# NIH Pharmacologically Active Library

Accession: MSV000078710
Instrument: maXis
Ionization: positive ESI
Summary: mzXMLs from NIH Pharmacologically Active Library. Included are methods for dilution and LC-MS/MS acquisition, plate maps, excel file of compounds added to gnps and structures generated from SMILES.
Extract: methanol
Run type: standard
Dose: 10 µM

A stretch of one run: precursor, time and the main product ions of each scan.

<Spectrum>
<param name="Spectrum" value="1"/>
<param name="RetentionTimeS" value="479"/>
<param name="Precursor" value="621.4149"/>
<peakList>
<ion mz="79.934" i="22"/>
<ion mz="115.961" i="20"/>
<ion mz="117.092" i="24"/>
<ion mz="207.027" i="22"/>
<ion mz="232.097" i="22"/>
<ion mz="250.184" i="23"/>
<ion mz="331.326" i="24"/>
<ion mz="380.249" i="28"/>
<ion mz="403.900" i="21"/>
<ion mz="408.365" i="24"/>
<ion mz="509.373" i="22"/>
<ion mz="533.326" i="24"/>
<ion mz="577.351" i="23"/>
<ion mz="577.418" i="22"/>
<ion mz="584.249" i="20"/>
<ion mz="618.384" i="24"/>
<ion mz="618.743" i="26"/>
<ion mz="619.297" i="24"/>
<ion mz="619.357" i="27"/>
<ion mz="619.425" i="27"/>
<ion mz="619.457" i="34"/>
<ion mz="621.419" i="100"/>
</peakList>
</Spectrum>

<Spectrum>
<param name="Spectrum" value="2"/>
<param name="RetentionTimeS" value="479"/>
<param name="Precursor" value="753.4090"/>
<peakList>
<ion mz="203.065" i="9"/>
<ion mz="218.088" i="9"/>
<ion mz="269.087" i="10"/>
<ion mz="323.085" i="9"/>
<ion mz="331.137" i="13"/>
<ion mz="333.065" i="12"/>
<ion mz="335.070" i="15"/>
<ion mz="387.222" i="8"/>
<ion mz="573.231" i="9"/>
<ion mz="693.345" i="34"/>
<ion mz="694.350" i="24"/>
<ion mz="695.346" i="24"/>
<ion mz="696.333" i="16"/>
<ion mz="696.370" i="11"/>
<ion mz="709.379" i="97"/>
<ion mz="709.480" i="12"/>
<ion mz="710.382" i="94"/>
<ion mz="711.378" i="100"/>
<ion mz="711.472" i="9"/>
<ion mz="712.376" i="54"/>
<ion mz="713.105" i="9"/>
<ion mz="713.384" i="16"/>
</peakList>
</Spectrum>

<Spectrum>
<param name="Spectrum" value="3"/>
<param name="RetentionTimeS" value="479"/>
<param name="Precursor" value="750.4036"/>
<peakList>
<ion mz="177.092" i="8"/>
<ion mz="187.066" i="7"/>
<ion mz="205.080" i="11"/>
<ion mz="251.090" i="12"/>
<ion mz="253.095" i="9"/>
<ion mz="315.054" i="7"/>
<ion mz="317.170" i="9"/>
<ion mz="388.212" i="9"/>
<ion mz="447.159" i="7"/>
<ion mz="575.334" i="10"/>
<ion mz="653.320" i="8"/>
<ion mz="693.348" i="20"/>
<ion mz="694.351" i="10"/>
<ion mz="695.346" i="22"/>
<ion mz="696.346" i="9"/>
<ion mz="697.352" i="7"/>
<ion mz="709.378" i="100"/>
<ion mz="710.381" i="53"/>
<ion mz="711.380" i="51"/>
<ion mz="712.383" i="38"/>
<ion mz="747.498" i="21"/>
<ion mz="748.515" i="11"/>
</peakList>
</Spectrum>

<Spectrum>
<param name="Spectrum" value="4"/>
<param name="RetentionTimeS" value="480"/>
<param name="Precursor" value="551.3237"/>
<peakList>
<ion mz="109.100" i="13"/>
<ion mz="117.038" i="12"/>
<ion mz="129.060" i="14"/>
<ion mz="133.071" i="15"/>
<ion mz="169.151" i="15"/>
<ion mz="225.094" i="13"/>
<ion mz="235.936" i="15"/>
<ion mz="298.372" i="12"/>
<ion mz="337.257" i="11"/>
<ion mz="381.235" i="12"/>
<ion mz="445.505" i="13"/>
<ion mz="468.389" i="13"/>
<ion mz="477.565" i="13"/>
<ion mz="481.392" i="11"/>
<ion mz="484.143" i="12"/>
<ion mz="485.940" i="11"/>
<ion mz="507.364" i="17"/>
<ion mz="509.373" i="17"/>
<ion mz="510.380" i="17"/>
<ion mz="527.304" i="11"/>
<ion mz="549.797" i="12"/>
<ion mz="551.321" i="100"/>
</peakList>
</Spectrum>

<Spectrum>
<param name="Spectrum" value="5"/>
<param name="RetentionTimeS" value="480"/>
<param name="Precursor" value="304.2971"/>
<peakList>
<ion mz="91.002" i="34"/>
<ion mz="91.057" i="30"/>
<ion mz="121.094" i="38"/>
<ion mz="136.114" i="28"/>
<ion mz="159.103" i="36"/>
<ion mz="160.078" i="29"/>
<ion mz="187.125" i="39"/>
<ion mz="195.004" i="43"/>
<ion mz="202.045" i="24"/>
<ion mz="204.181" i="27"/>
<ion mz="205.175" i="31"/>
<ion mz="212.235" i="100"/>
<ion mz="226.998" i="27"/>
<ion mz="234.121" i="27"/>
<ion mz="242.078" i="31"/>
<ion mz="244.198" i="25"/>
<ion mz="260.138" i="34"/>
<ion mz="276.132" i="30"/>
<ion mz="286.191" i="30"/>
<ion mz="287.168" i="24"/>
<ion mz="302.245" i="25"/>
<ion mz="304.296" i="84"/>
</peakList>
</Spectrum>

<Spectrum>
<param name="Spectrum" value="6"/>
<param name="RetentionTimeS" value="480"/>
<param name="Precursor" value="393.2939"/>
<peakList>
<ion mz="121.033" i="33"/>
<ion mz="123.116" i="48"/>
<ion mz="130.996" i="30"/>
<ion mz="135.122" i="31"/>
<ion mz="149.023" i="100"/>
<ion mz="150.027" i="26"/>
<ion mz="168.130" i="24"/>
<ion mz="186.121" i="42"/>
<ion mz="195.037" i="30"/>
<ion mz="228.909" i="26"/>
<ion mz="231.179" i="33"/>
<ion mz="236.126" i="25"/>
<ion mz="258.151" i="27"/>
<ion mz="263.248" i="28"/>
<ion mz="281.193" i="28"/>
<ion mz="285.027" i="38"/>
<ion mz="294.124" i="34"/>
<ion mz="305.156" i="27"/>
<ion mz="337.133" i="39"/>
<ion mz="350.421" i="27"/>
<ion mz="391.241" i="31"/>
<ion mz="391.302" i="39"/>
</peakList>
</Spectrum>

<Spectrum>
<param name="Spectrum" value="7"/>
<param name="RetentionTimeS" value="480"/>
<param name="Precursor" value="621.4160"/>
<peakList>
<ion mz="84.103" i="16"/>
<ion mz="219.176" i="19"/>
<ion mz="236.129" i="21"/>
<ion mz="243.135" i="23"/>
<ion mz="251.183" i="17"/>
<ion mz="282.001" i="16"/>
<ion mz="308.104" i="17"/>
<ion mz="309.241" i="19"/>
<ion mz="351.339" i="18"/>
<ion mz="359.198" i="18"/>
<ion mz="364.221" i="16"/>
<ion mz="394.326" i="19"/>
<ion mz="506.157" i="20"/>
<ion mz="533.202" i="19"/>
<ion mz="548.854" i="18"/>
<ion mz="579.459" i="17"/>
<ion mz="609.352" i="17"/>
<ion mz="617.584" i="19"/>
<ion mz="619.292" i="16"/>
<ion mz="619.411" i="21"/>
<ion mz="619.465" i="19"/>
<ion mz="621.415" i="100"/>
</peakList>
</Spectrum>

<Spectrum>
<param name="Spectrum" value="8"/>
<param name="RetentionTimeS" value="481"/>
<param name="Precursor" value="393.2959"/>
<peakList>
<ion mz="78.064" i="11"/>
<ion mz="105.014" i="10"/>
<ion mz="121.030" i="18"/>
<ion mz="130.153" i="7"/>
<ion mz="149.023" i="100"/>
<ion mz="150.026" i="36"/>
<ion mz="151.027" i="21"/>
<ion mz="174.994" i="11"/>
<ion mz="194.135" i="9"/>
<ion mz="205.058" i="8"/>
<ion mz="217.145" i="8"/>
<ion mz="222.154" i="7"/>
<ion mz="224.134" i="8"/>
<ion mz="231.997" i="9"/>
<ion mz="248.145" i="12"/>
<ion mz="267.190" i="8"/>
<ion mz="281.175" i="29"/>
<ion mz="287.279" i="9"/>
<ion mz="376.285" i="7"/>
<ion mz="379.213" i="7"/>
<ion mz="391.268" i="9"/>
<ion mz="393.299" i="78"/>
</peakList>
</Spectrum>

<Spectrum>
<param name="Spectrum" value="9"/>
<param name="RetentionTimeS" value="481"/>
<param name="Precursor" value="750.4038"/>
<peakList>
<ion mz="187.081" i="7"/>
<ion mz="244.073" i="5"/>
<ion mz="251.090" i="6"/>
<ion mz="315.060" i="6"/>
<ion mz="331.138" i="5"/>
<ion mz="387.195" i="6"/>
<ion mz="448.157" i="6"/>
<ion mz="575.360" i="5"/>
<ion mz="653.315" i="5"/>
<ion mz="654.320" i="5"/>
<ion mz="655.301" i="8"/>
<ion mz="693.348" i="24"/>
<ion mz="694.354" i="9"/>
<ion mz="695.350" i="15"/>
<ion mz="709.377" i="100"/>
<ion mz="710.381" i="42"/>
<ion mz="711.374" i="58"/>
<ion mz="712.381" i="22"/>
<ion mz="713.387" i="9"/>
<ion mz="745.061" i="5"/>
<ion mz="747.504" i="12"/>
<ion mz="748.500" i="14"/>
</peakList>
</Spectrum>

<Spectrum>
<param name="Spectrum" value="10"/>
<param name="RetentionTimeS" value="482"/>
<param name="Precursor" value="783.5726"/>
<peakList>
<ion mz="301.139" i="8"/>
<ion mz="393.297" i="100"/>
<ion mz="394.300" i="25"/>
<ion mz="395.299" i="4"/>
<ion mz="413.265" i="54"/>
<ion mz="414.267" i="16"/>
</peakList>
</Spectrum>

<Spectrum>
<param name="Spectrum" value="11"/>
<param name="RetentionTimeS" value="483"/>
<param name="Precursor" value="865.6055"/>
<peakList>
<ion mz="48.897" i="11"/>
<ion mz="108.982" i="12"/>
<ion mz="109.096" i="11"/>
<ion mz="179.974" i="11"/>
<ion mz="203.139" i="13"/>
<ion mz="216.222" i="10"/>
<ion mz="252.870" i="16"/>
<ion mz="290.158" i="11"/>
<ion mz="298.157" i="17"/>
<ion mz="345.125" i="10"/>
<ion mz="380.757" i="10"/>
<ion mz="393.296" i="50"/>
<ion mz="394.296" i="19"/>
<ion mz="404.377" i="10"/>
<ion mz="469.389" i="10"/>
<ion mz="478.331" i="10"/>
<ion mz="495.297" i="100"/>
<ion mz="496.294" i="45"/>
<ion mz="497.264" i="11"/>
<ion mz="786.019" i="10"/>
<ion mz="862.581" i="15"/>
<ion mz="865.597" i="11"/>
</peakList>
</Spectrum>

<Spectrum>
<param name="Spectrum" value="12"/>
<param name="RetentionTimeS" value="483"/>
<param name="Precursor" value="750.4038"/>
<peakList>
<ion mz="187.076" i="5"/>
<ion mz="205.086" i="8"/>
<ion mz="215.071" i="4"/>
<ion mz="251.090" i="4"/>
<ion mz="269.097" i="4"/>
<ion mz="315.071" i="5"/>
<ion mz="333.072" i="4"/>
<ion mz="487.180" i="7"/>
<ion mz="516.343" i="6"/>
<ion mz="631.422" i="4"/>
<ion mz="687.478" i="8"/>
<ion mz="693.356" i="16"/>
<ion mz="694.343" i="10"/>
<ion mz="695.343" i="12"/>
<ion mz="696.350" i="8"/>
<ion mz="709.378" i="100"/>
<ion mz="710.382" i="29"/>
<ion mz="711.377" i="47"/>
<ion mz="712.379" i="12"/>
<ion mz="713.362" i="5"/>
<ion mz="747.499" i="9"/>
<ion mz="748.496" i="8"/>
</peakList>
</Spectrum>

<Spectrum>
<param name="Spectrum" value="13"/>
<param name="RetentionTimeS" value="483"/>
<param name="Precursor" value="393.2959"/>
<peakList>
<ion mz="75.961" i="4"/>
<ion mz="115.061" i="4"/>
<ion mz="121.022" i="7"/>
<ion mz="121.043" i="4"/>
<ion mz="131.108" i="4"/>
<ion mz="133.073" i="4"/>
<ion mz="133.098" i="4"/>
<ion mz="147.116" i="4"/>
<ion mz="149.022" i="100"/>
<ion mz="150.025" i="14"/>
<ion mz="152.021" i="4"/>
<ion mz="166.927" i="5"/>
<ion mz="186.092" i="4"/>
<ion mz="187.076" i="4"/>
<ion mz="273.223" i="4"/>
<ion mz="281.186" i="4"/>
<ion mz="302.304" i="5"/>
<ion mz="332.243" i="4"/>
<ion mz="350.194" i="4"/>
<ion mz="362.173" i="4"/>
<ion mz="391.194" i="4"/>
<ion mz="393.294" i="11"/>
</peakList>
</Spectrum>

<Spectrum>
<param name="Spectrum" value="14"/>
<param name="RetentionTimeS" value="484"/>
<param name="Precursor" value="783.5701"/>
<peakList>
<ion mz="107.074" i="22"/>
<ion mz="122.092" i="23"/>
<ion mz="192.146" i="19"/>
<ion mz="212.237" i="28"/>
<ion mz="232.980" i="21"/>
<ion mz="301.080" i="19"/>
<ion mz="301.134" i="33"/>
<ion mz="302.144" i="20"/>
<ion mz="338.666" i="22"/>
<ion mz="367.895" i="23"/>
<ion mz="393.295" i="89"/>
<ion mz="394.298" i="62"/>
<ion mz="395.296" i="28"/>
<ion mz="413.264" i="100"/>
<ion mz="414.268" i="48"/>
<ion mz="453.370" i="18"/>
<ion mz="457.315" i="22"/>
<ion mz="551.324" i="40"/>
<ion mz="552.329" i="32"/>
<ion mz="663.447" i="29"/>
<ion mz="701.367" i="18"/>
<ion mz="780.576" i="18"/>
</peakList>
</Spectrum>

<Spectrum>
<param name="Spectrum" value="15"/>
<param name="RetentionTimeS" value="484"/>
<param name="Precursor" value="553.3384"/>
<peakList>
<ion mz="112.053" i="33"/>
<ion mz="121.100" i="31"/>
<ion mz="123.118" i="48"/>
<ion mz="214.960" i="32"/>
<ion mz="216.919" i="27"/>
<ion mz="220.150" i="40"/>
<ion mz="225.145" i="31"/>
<ion mz="237.863" i="33"/>
<ion mz="265.202" i="27"/>
<ion mz="310.383" i="28"/>
<ion mz="340.904" i="27"/>
<ion mz="411.964" i="29"/>
<ion mz="422.392" i="28"/>
<ion mz="427.319" i="31"/>
<ion mz="465.443" i="27"/>
<ion mz="539.628" i="28"/>
<ion mz="545.683" i="29"/>
<ion mz="550.618" i="39"/>
<ion mz="551.331" i="100"/>
<ion mz="551.418" i="46"/>
<ion mz="551.631" i="35"/>
<ion mz="553.333" i="87"/>
</peakList>
</Spectrum>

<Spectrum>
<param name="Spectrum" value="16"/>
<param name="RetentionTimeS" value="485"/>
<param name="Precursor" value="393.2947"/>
<peakList>
<ion mz="112.896" i="27"/>
<ion mz="119.084" i="25"/>
<ion mz="121.029" i="29"/>
<ion mz="149.023" i="100"/>
<ion mz="150.026" i="28"/>
<ion mz="175.957" i="23"/>
<ion mz="177.165" i="32"/>
<ion mz="185.978" i="22"/>
<ion mz="191.066" i="32"/>
<ion mz="198.132" i="36"/>
<ion mz="198.999" i="24"/>
<ion mz="206.972" i="24"/>
<ion mz="208.105" i="23"/>
<ion mz="210.119" i="34"/>
<ion mz="261.128" i="29"/>
<ion mz="264.250" i="33"/>
<ion mz="291.165" i="25"/>
<ion mz="332.217" i="27"/>
<ion mz="350.157" i="30"/>
<ion mz="368.182" i="24"/>
<ion mz="376.161" i="26"/>
<ion mz="391.225" i="32"/>
</peakList>
</Spectrum>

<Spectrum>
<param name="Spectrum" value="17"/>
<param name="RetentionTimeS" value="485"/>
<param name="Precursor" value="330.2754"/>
<peakList>
<ion mz="91.053" i="10"/>
<ion mz="116.112" i="9"/>
<ion mz="155.067" i="8"/>
<ion mz="174.126" i="9"/>
<ion mz="175.089" i="8"/>
<ion mz="216.134" i="9"/>
<ion mz="230.155" i="15"/>
<ion mz="231.147" i="8"/>
<ion mz="232.182" i="11"/>
<ion mz="239.077" i="10"/>
<ion mz="240.259" i="16"/>
<ion mz="241.270" i="9"/>
<ion mz="245.177" i="13"/>
<ion mz="246.177" i="8"/>
<ion mz="265.845" i="8"/>
<ion mz="285.148" i="8"/>
<ion mz="290.161" i="9"/>
<ion mz="300.221" i="16"/>
<ion mz="300.252" i="9"/>
<ion mz="314.248" i="49"/>
<ion mz="315.252" i="23"/>
<ion mz="330.279" i="100"/>
</peakList>
</Spectrum>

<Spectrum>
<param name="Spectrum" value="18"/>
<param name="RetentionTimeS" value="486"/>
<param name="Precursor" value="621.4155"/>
<peakList>
<ion mz="45.932" i="19"/>
<ion mz="120.078" i="21"/>
<ion mz="135.117" i="19"/>
<ion mz="161.112" i="35"/>
<ion mz="162.097" i="20"/>
<ion mz="162.128" i="75"/>
<ion mz="163.123" i="21"/>
<ion mz="164.118" i="22"/>
<ion mz="164.143" i="50"/>
<ion mz="240.961" i="20"/>
<ion mz="252.159" i="21"/>
<ion mz="292.148" i="22"/>
<ion mz="340.360" i="23"/>
<ion mz="387.032" i="20"/>
<ion mz="467.003" i="22"/>
<ion mz="481.276" i="38"/>
<ion mz="534.849" i="21"/>
<ion mz="580.464" i="19"/>
<ion mz="614.161" i="24"/>
<ion mz="619.407" i="38"/>
<ion mz="619.743" i="24"/>
<ion mz="621.415" i="100"/>
</peakList>
</Spectrum>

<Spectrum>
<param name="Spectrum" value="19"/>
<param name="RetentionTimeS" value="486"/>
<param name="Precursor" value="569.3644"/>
<peakList>
<ion mz="69.061" i="23"/>
<ion mz="108.078" i="60"/>
<ion mz="109.076" i="100"/>
<ion mz="113.073" i="23"/>
<ion mz="113.133" i="24"/>
<ion mz="114.090" i="41"/>
<ion mz="119.075" i="20"/>
<ion mz="135.117" i="21"/>
<ion mz="184.891" i="21"/>
<ion mz="219.191" i="21"/>
<ion mz="219.213" i="20"/>
<ion mz="221.060" i="22"/>
<ion mz="248.128" i="22"/>
<ion mz="289.145" i="20"/>
<ion mz="291.121" i="21"/>
<ion mz="347.174" i="28"/>
<ion mz="400.237" i="25"/>
<ion mz="403.250" i="24"/>
<ion mz="460.266" i="20"/>
<ion mz="483.302" i="28"/>
<ion mz="567.437" i="39"/>
<ion mz="569.359" i="20"/>
</peakList>
</Spectrum>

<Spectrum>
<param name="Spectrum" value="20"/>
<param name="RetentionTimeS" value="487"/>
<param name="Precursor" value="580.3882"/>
<peakList>
<ion mz="106.066" i="4"/>
<ion mz="107.074" i="4"/>
<ion mz="122.095" i="100"/>
<ion mz="123.093" i="18"/>
<ion mz="124.086" i="38"/>
<ion mz="235.052" i="4"/>
<ion mz="291.115" i="5"/>
<ion mz="347.174" i="4"/>
<ion mz="537.403" i="3"/>
</peakList>
</Spectrum>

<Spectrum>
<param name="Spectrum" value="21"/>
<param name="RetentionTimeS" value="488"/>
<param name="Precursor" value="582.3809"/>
<peakList>
<ion mz="99.002" i="5"/>
<ion mz="122.096" i="100"/>
<ion mz="123.092" i="27"/>
<ion mz="124.087" i="39"/>
<ion mz="125.063" i="5"/>
<ion mz="197.080" i="5"/>
<ion mz="211.004" i="6"/>
<ion mz="219.171" i="7"/>
<ion mz="235.045" i="9"/>
<ion mz="246.155" i="6"/>
<ion mz="287.178" i="6"/>
<ion mz="293.185" i="6"/>
<ion mz="305.191" i="7"/>
<ion mz="317.202" i="5"/>
<ion mz="321.192" i="8"/>
<ion mz="339.297" i="6"/>
<ion mz="344.948" i="8"/>
<ion mz="347.165" i="9"/>
<ion mz="361.772" i="6"/>
<ion mz="377.243" i="6"/>
<ion mz="481.291" i="7"/>
<ion mz="580.366" i="5"/>
</peakList>
</Spectrum>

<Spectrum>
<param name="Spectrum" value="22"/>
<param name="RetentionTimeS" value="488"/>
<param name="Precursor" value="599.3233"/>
<peakList>
<ion mz="109.084" i="1"/>
<ion mz="111.044" i="1"/>
<ion mz="138.135" i="1"/>
<ion mz="150.128" i="3"/>
<ion mz="171.109" i="1"/>
<ion mz="189.167" i="2"/>
<ion mz="208.125" i="2"/>
<ion mz="227.196" i="1"/>
<ion mz="232.998" i="1"/>
<ion mz="240.949" i="1"/>
<ion mz="262.245" i="2"/>
<ion mz="283.267" i="1"/>
<ion mz="400.165" i="2"/>
<ion mz="483.871" i="1"/>
<ion mz="491.269" i="2"/>
<ion mz="505.272" i="1"/>
<ion mz="565.325" i="1"/>
<ion mz="588.215" i="1"/>
<ion mz="597.277" i="1"/>
<ion mz="597.404" i="2"/>
<ion mz="597.508" i="1"/>
<ion mz="599.325" i="100"/>
</peakList>
</Spectrum>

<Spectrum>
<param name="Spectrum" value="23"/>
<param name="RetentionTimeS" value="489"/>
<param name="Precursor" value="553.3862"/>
<peakList>
<ion mz="101.059" i="17"/>
<ion mz="119.952" i="18"/>
<ion mz="129.069" i="28"/>
<ion mz="134.997" i="18"/>
<ion mz="238.124" i="17"/>
<ion mz="272.154" i="16"/>
<ion mz="313.177" i="35"/>
<ion mz="421.990" i="16"/>
<ion mz="428.315" i="17"/>
<ion mz="438.349" i="22"/>
<ion mz="467.362" i="18"/>
<ion mz="511.290" i="100"/>
<ion mz="511.941" i="21"/>
<ion mz="512.287" i="39"/>
<ion mz="512.397" i="17"/>
<ion mz="529.307" i="16"/>
<ion mz="542.971" i="20"/>
<ion mz="550.361" i="19"/>
<ion mz="551.316" i="32"/>
<ion mz="551.346" i="30"/>
<ion mz="551.398" i="18"/>
<ion mz="551.627" i="23"/>
</peakList>
</Spectrum>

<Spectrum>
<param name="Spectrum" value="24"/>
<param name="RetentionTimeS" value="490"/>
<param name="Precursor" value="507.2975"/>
<peakList>
<ion mz="112.055" i="26"/>
<ion mz="121.097" i="30"/>
<ion mz="132.094" i="35"/>
<ion mz="141.119" i="30"/>
<ion mz="171.148" i="29"/>
<ion mz="172.060" i="28"/>
<ion mz="183.103" i="26"/>
<ion mz="197.964" i="28"/>
<ion mz="199.153" i="30"/>
<ion mz="215.080" i="33"/>
<ion mz="251.063" i="38"/>
<ion mz="256.204" i="26"/>
<ion mz="265.062" i="33"/>
<ion mz="280.899" i="26"/>
<ion mz="321.119" i="26"/>
<ion mz="346.705" i="33"/>
<ion mz="377.185" i="40"/>
<ion mz="384.409" i="33"/>
<ion mz="390.304" i="35"/>
<ion mz="433.222" i="34"/>
<ion mz="492.362" i="27"/>
<ion mz="505.339" i="100"/>
</peakList>
</Spectrum>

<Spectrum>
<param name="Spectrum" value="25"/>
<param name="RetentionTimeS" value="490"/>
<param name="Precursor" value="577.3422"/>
<peakList>
<ion mz="87.952" i="37"/>
<ion mz="123.100" i="38"/>
<ion mz="135.117" i="42"/>
<ion mz="137.126" i="38"/>
<ion mz="177.096" i="37"/>
<ion mz="217.221" i="35"/>
<ion mz="225.157" i="36"/>
<ion mz="259.054" i="53"/>
<ion mz="275.871" i="35"/>
<ion mz="307.105" i="41"/>
<ion mz="315.109" i="35"/>
<ion mz="332.032" i="42"/>
<ion mz="344.322" i="35"/>
<ion mz="353.090" i="62"/>
<ion mz="409.155" i="53"/>
<ion mz="428.401" i="40"/>
<ion mz="466.211" i="52"/>
<ion mz="521.278" i="57"/>
<ion mz="574.518" i="35"/>
<ion mz="575.399" i="100"/>
<ion mz="575.502" i="40"/>
<ion mz="577.346" i="57"/>
</peakList>
</Spectrum>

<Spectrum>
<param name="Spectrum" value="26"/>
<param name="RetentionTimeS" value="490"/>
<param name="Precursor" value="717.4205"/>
<peakList>
<ion mz="119.088" i="10"/>
<ion mz="128.103" i="12"/>
<ion mz="151.107" i="22"/>
<ion mz="193.161" i="19"/>
<ion mz="205.041" i="10"/>
<ion mz="226.957" i="10"/>
<ion mz="302.214" i="14"/>
<ion mz="310.112" i="12"/>
<ion mz="310.824" i="10"/>
<ion mz="340.158" i="10"/>
<ion mz="364.901" i="10"/>
<ion mz="385.217" i="11"/>
<ion mz="420.299" i="10"/>
<ion mz="431.749" i="12"/>
<ion mz="436.343" i="10"/>
<ion mz="441.401" i="10"/>
<ion mz="442.214" i="27"/>
<ion mz="497.274" i="100"/>
<ion mz="498.276" i="41"/>
<ion mz="573.331" i="10"/>
<ion mz="671.447" i="12"/>
<ion mz="715.498" i="13"/>
</peakList>
</Spectrum>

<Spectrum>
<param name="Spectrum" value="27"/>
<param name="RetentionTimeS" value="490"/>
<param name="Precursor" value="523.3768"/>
<peakList>
<ion mz="135.106" i="29"/>
<ion mz="136.119" i="30"/>
<ion mz="149.095" i="26"/>
<ion mz="161.125" i="34"/>
<ion mz="174.042" i="29"/>
<ion mz="191.173" i="36"/>
<ion mz="204.824" i="41"/>
<ion mz="207.175" i="26"/>
<ion mz="239.160" i="31"/>
<ion mz="247.130" i="27"/>
<ion mz="254.890" i="38"/>
<ion mz="324.994" i="36"/>
<ion mz="369.190" i="36"/>
<ion mz="447.902" i="39"/>
<ion mz="479.341" i="28"/>
<ion mz="480.963" i="28"/>
<ion mz="481.285" i="100"/>
<ion mz="481.378" i="27"/>
<ion mz="482.293" i="57"/>
<ion mz="520.806" i="26"/>
<ion mz="521.366" i="26"/>
<ion mz="523.375" i="55"/>
</peakList>
</Spectrum>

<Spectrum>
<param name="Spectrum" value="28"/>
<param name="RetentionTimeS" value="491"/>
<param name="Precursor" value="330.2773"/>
<peakList>
<ion mz="105.074" i="4"/>
<ion mz="153.939" i="3"/>
<ion mz="174.089" i="3"/>
<ion mz="174.130" i="3"/>
<ion mz="192.091" i="3"/>
<ion mz="230.147" i="10"/>
<ion mz="231.150" i="5"/>
<ion mz="240.143" i="3"/>
<ion mz="240.268" i="4"/>
<ion mz="258.184" i="6"/>
<ion mz="274.213" i="5"/>
<ion mz="281.690" i="3"/>
<ion mz="284.211" i="3"/>
<ion mz="287.212" i="4"/>
<ion mz="297.256" i="3"/>
<ion mz="298.218" i="3"/>
<ion mz="300.232" i="13"/>
<ion mz="314.246" i="53"/>
<ion mz="315.252" i="33"/>
<ion mz="316.265" i="11"/>
<ion mz="317.260" i="6"/>
<ion mz="330.277" i="100"/>
</peakList>
</Spectrum>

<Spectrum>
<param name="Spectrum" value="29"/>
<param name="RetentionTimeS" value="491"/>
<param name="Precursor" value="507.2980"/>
<peakList>
<ion mz="123.118" i="21"/>
<ion mz="129.985" i="14"/>
<ion mz="142.067" i="17"/>
<ion mz="187.138" i="19"/>
<ion mz="187.160" i="15"/>
<ion mz="205.124" i="15"/>
<ion mz="207.115" i="14"/>
<ion mz="213.105" i="16"/>
<ion mz="215.856" i="13"/>
<ion mz="233.150" i="15"/>
<ion mz="241.156" i="13"/>
<ion mz="389.224" i="13"/>
<ion mz="451.283" i="17"/>
<ion mz="463.293" i="15"/>
<ion mz="469.370" i="14"/>
<ion mz="476.430" i="16"/>
<ion mz="491.859" i="18"/>
<ion mz="504.412" i="19"/>
<ion mz="504.828" i="17"/>
<ion mz="505.334" i="64"/>
<ion mz="505.442" i="16"/>
<ion mz="507.296" i="100"/>
</peakList>
</Spectrum>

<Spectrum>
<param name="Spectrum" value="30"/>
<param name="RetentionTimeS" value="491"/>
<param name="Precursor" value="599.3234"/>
<peakList>
<ion mz="123.116" i="16"/>
<ion mz="158.958" i="17"/>
<ion mz="161.009" i="16"/>
<ion mz="165.168" i="17"/>
<ion mz="184.899" i="15"/>
<ion mz="191.173" i="23"/>
<ion mz="226.955" i="18"/>
<ion mz="235.059" i="16"/>
<ion mz="263.167" i="19"/>
<ion mz="277.109" i="17"/>
<ion mz="328.163" i="20"/>
<ion mz="330.268" i="16"/>
<ion mz="341.371" i="17"/>
<ion mz="448.248" i="20"/>
<ion mz="511.176" i="17"/>
<ion mz="556.054" i="17"/>
<ion mz="559.895" i="16"/>
<ion mz="564.316" i="16"/>
<ion mz="596.498" i="16"/>
<ion mz="597.457" i="16"/>
<ion mz="597.566" i="16"/>
<ion mz="599.322" i="100"/>
</peakList>
</Spectrum>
